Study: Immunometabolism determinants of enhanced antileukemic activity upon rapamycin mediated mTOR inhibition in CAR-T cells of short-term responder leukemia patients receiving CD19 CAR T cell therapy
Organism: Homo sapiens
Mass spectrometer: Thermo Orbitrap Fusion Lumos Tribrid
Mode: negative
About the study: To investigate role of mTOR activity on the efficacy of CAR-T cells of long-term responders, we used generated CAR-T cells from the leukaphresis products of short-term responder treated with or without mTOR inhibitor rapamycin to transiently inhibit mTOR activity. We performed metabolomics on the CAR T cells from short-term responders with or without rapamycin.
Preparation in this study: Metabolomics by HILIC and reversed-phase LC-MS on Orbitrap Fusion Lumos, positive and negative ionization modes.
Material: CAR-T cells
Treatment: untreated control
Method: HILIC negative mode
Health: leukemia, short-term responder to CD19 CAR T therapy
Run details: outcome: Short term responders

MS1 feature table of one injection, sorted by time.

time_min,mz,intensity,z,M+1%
1.58,339.2905,5.4e4,-,-
1.58,329.2335,5.1e4,-,-
1.58,125.0972,5.1e4,-,-
1.58,267.2330,5.0e4,-,-
1.58,411.3482,4.8e4,-,-
1.58,395.3895,4.6e4,-,-
1.58,140.9863,4.5e4,-,-
1.58,353.3425,4.5e4,-,-
1.58,238.1450,4.2e4,-,-
1.59,193.1598,3.4e5,-,-
1.59,235.1214,3.3e5,1,13
1.59,227.9732,2.9e5,-,-
1.59,249.1860,2.9e5,-,-
1.59,299.0264,2.9e5,1,22
1.59,241.1446,2.4e5,-,-
1.59,310.2025,2.2e5,-,-
1.59,169.0870,1.4e5,-,-
1.59,99.0452,1.3e5,-,-
1.59,191.1078,1.2e5,-,-
1.59,346.2600,1.2e5,-,-
1.59,206.1550,1.2e5,-,-
1.59,113.0608,1.0e5,-,-
1.59,74.9908,9.4e4,-,-
1.59,146.0248,9.3e4,-,-
1.59,375.1792,9.1e4,-,-
1.59,151.0401,8.6e4,-,-
1.59,193.0870,8.5e4,-,-
1.59,329.1525,8.3e4,-,-
1.59,243.1238,8.3e4,-,-
1.59,247.1704,8.1e4,-,-
1.59,165.0557,7.9e4,-,-
1.59,185.9624,7.4e4,-,-
1.59,355.1953,7.2e4,-,-
1.59,297.2071,6.8e4,-,-
1.59,291.1600,6.6e4,-,-
1.59,307.1919,6.5e4,-,-
1.59,265.1810,6.4e4,-,-
1.59,271.1552,5.9e4,-,-
1.59,299.0440,5.8e4,-,-
1.59,237.1497,5.8e4,-,-
1.59,297.1705,5.7e4,-,-
1.59,251.1651,5.7e4,-,-
1.59,260.9967,5.4e4,-,-
1.59,149.0244,5.2e4,-,-
1.59,253.1811,5.2e4,-,-
1.59,302.0097,5.0e4,-,-
1.59,222.0771,4.7e4,-,-
1.59,308.1868,4.2e4,-,-
1.60,201.9575,4.2e5,-,-
1.60,243.1966,3.6e5,1,15
1.60,352.2130,2.5e5,1,33
1.60,290.1760,2.5e5,1,21
1.60,221.0820,1.9e5,-,-
1.60,313.2385,1.8e5,-,-
1.60,201.1132,1.6e5,-,-
1.60,155.0714,1.4e5,-,-
1.60,112.9897,1.3e5,-,-
1.60,179.0714,1.2e5,-,-
1.60,241.1082,1.2e5,-,-
1.60,788.5241,9.3e4,-,-
1.60,369.3011,9.0e4,-,-
1.60,762.5091,9.0e4,1,57
1.60,295.1550,9.0e4,-,-
1.60,333.1557,8.2e4,-,-
1.60,790.5390,7.8e4,-,-
1.60,197.1184,7.6e4,-,-
1.60,279.1613,7.2e4,-,-
1.60,281.1760,6.9e4,-,-
1.60,299.1864,6.2e4,-,-
1.60,738.5092,5.9e4,-,-
1.60,489.2136,5.3e4,-,-
1.60,283.9633,5.2e4,-,-
1.60,177.0921,5.0e4,-,-
1.60,325.2021,4.8e4,-,-
1.60,139.0765,4.8e4,-,-
1.60,274.1813,4.5e4,-,-
1.60,285.1345,4.3e4,-,-
1.61,291.9886,2.9e5,-,-
1.61,305.2156,1.6e5,-,-
1.61,292.1917,1.6e5,-,-
1.61,115.0765,1.5e5,-,-
1.61,227.1289,1.5e5,-,-
1.61,281.0597,1.2e5,-,-
1.61,341.2698,1.1e5,-,-
1.61,327.2542,9.1e4,-,-
1.61,192.1156,5.0e4,-,-
1.61,112.0405,4.9e4,-,-
1.62,220.1468,3.0e5,-,-
1.62,341.1793,2.9e5,1,20
1.62,291.1998,2.5e5,-,-
1.62,229.1809,2.4e5,-,-
1.62,112.9902,1.4e5,-,-
1.62,269.0853,1.3e5,-,-
1.62,319.2304,5.7e4,-,-
1.62,269.0489,5.6e4,-,-
1.62,95.9523,5.6e4,-,-
1.62,267.1600,4.2e4,-,-
1.63,327.1637,3.8e5,-,-
1.63,273.1272,2.5e5,2,24
1.63,270.1711,1.8e5,-,-
1.63,255.0697,1.2e5,-,-
1.63,112.9718,1.2e5,-,-
1.63,195.9533,7.3e4,-,-
1.64,157.0871,4.4e5,1,8
1.64,653.3025,3.0e5,1,32
1.64,209.1546,2.8e5,-,-
1.64,215.1652,2.7e5,-,-
1.64,185.0278,2.0e5,-,-
1.64,285.2074,1.4e5,-,-
1.64,160.9115,1.3e5,-,-
1.64,313.1481,1.1e5,-,-
1.64,226.1085,8.4e4,-,-
1.64,255.0334,7.5e4,-,-
1.64,79.9574,7.2e4,-,-
1.64,248.8936,6.6e4,-,-
1.64,372.1665,6.6e4,-,-
1.64,188.9040,6.0e4,-,-
1.64,183.1390,5.8e4,-,-
1.64,135.9451,5.8e4,-,-
1.64,153.9816,5.3e4,-,-
1.64,256.1555,5.2e4,-,-
1.64,181.0256,4.9e4,-,-
1.64,161.8846,4.4e4,-,-
1.65,253.1446,3.5e5,1,18
1.65,167.0201,3.0e5,-,-
1.65,171.0122,2.9e5,-,-
1.65,315.2541,2.4e5,1,19
1.65,201.1496,1.6e5,-,-
1.65,122.9758,1.1e5,-,-
1.65,355.1875,1.1e5,-,-
1.65,213.1132,9.8e4,-,-
1.65,271.1915,9.7e4,-,-
1.65,137.0244,9.0e4,-,-
1.65,166.0986,8.8e4,-,-
1.66,287.2230,9.7e4,-,-
1.66,299.2227,6.0e4,-,-
1.66,445.1870,5.2e4,-,-
1.67,288.9763,8.9e4,-,-
1.68,270.2075,1.7e5,-,-
1.68,183.1026,1.4e5,-,-
1.68,135.8948,6.6e4,-,-
1.68,114.9206,4.8e4,-,-
1.69,225.0077,2.3e5,-,-
1.69,162.9399,1.2e5,-,-
1.69,248.9582,4.8e4,-,-
1.70,197.0429,1.0e5,-,-
1.70,159.9192,6.0e4,-,-
1.70,278.1480,4.3e4,-,-
1.71,124.9840,2.0e5,-,-
1.71,231.9436,1.5e5,-,-
1.71,293.9433,9.1e4,-,-
1.71,410.1623,5.7e4,-,-
1.71,245.8948,5.6e4,-,-
1.72,180.0337,3.1e5,-,-
1.72,136.8917,1.9e5,-,-
1.72,243.8993,1.4e5,-,-
1.72,186.9058,1.3e5,-,-
1.72,187.1340,8.7e4,-,-
1.72,213.0517,7.6e4,-,-
1.72,159.8868,7.1e4,-,-
1.72,112.9820,6.6e4,-,-
1.72,148.9702,5.0e4,-,-
1.72,316.9212,4.2e4,-,-
1.73,201.9061,1.6e5,-,-
1.73,162.9138,1.1e5,-,-
1.74,244.9759,1.1e5,-,-
1.74,221.8005,4.2e4,-,-
1.75,249.0322,7.0e4,-,-
1.75,88.0670,6.4e4,-,-
1.75,256.1918,6.2e4,-,-
1.75,182.0459,4.4e4,-,-
1.76,116.0100,1.5e5,-,-
1.76,165.0864,1.1e5,-,-
1.76,243.9167,7.2e4,-,-
1.78,143.9915,3.4e5,-,-
1.78,372.9719,1.7e5,-,-
1.78,371.0599,1.5e5,-,-
1.78,396.1467,4.8e4,-,-
1.81,171.0121,5.0e5,1,7
1.81,510.3286,8.8e4,-,-
1.82,119.9470,1.2e5,-,-
1.82,447.3331,1.0e5,-,-
1.82,507.3541,5.1e4,-,-
1.82,242.9947,8.8e4,-,-
1.82,114.9206,5.7e4,-,-
1.82,317.1970,5.3e4,-,-
1.82,378.1537,4.1e4,-,-
1.84,277.1446,2.5e5,-,-
1.84,211.0976,1.5e5,-,-
1.84,285.2437,7.1e4,-,-
1.85,324.1795,1.7e5,-,-
1.85,264.1583,1.1e5,-,-
1.85,225.1496,7.8e4,-,-
1.85,278.1528,6.4e4,-,-
1.85,327.1538,6.0e4,-,-
1.85,242.4978,4.8e4,-,-
1.85,300.1347,4.7e4,-,-
1.85,114.9203,4.4e4,-,-
1.86,185.0819,1.4e5,-,-
1.86,237.1134,9.7e4,-,-
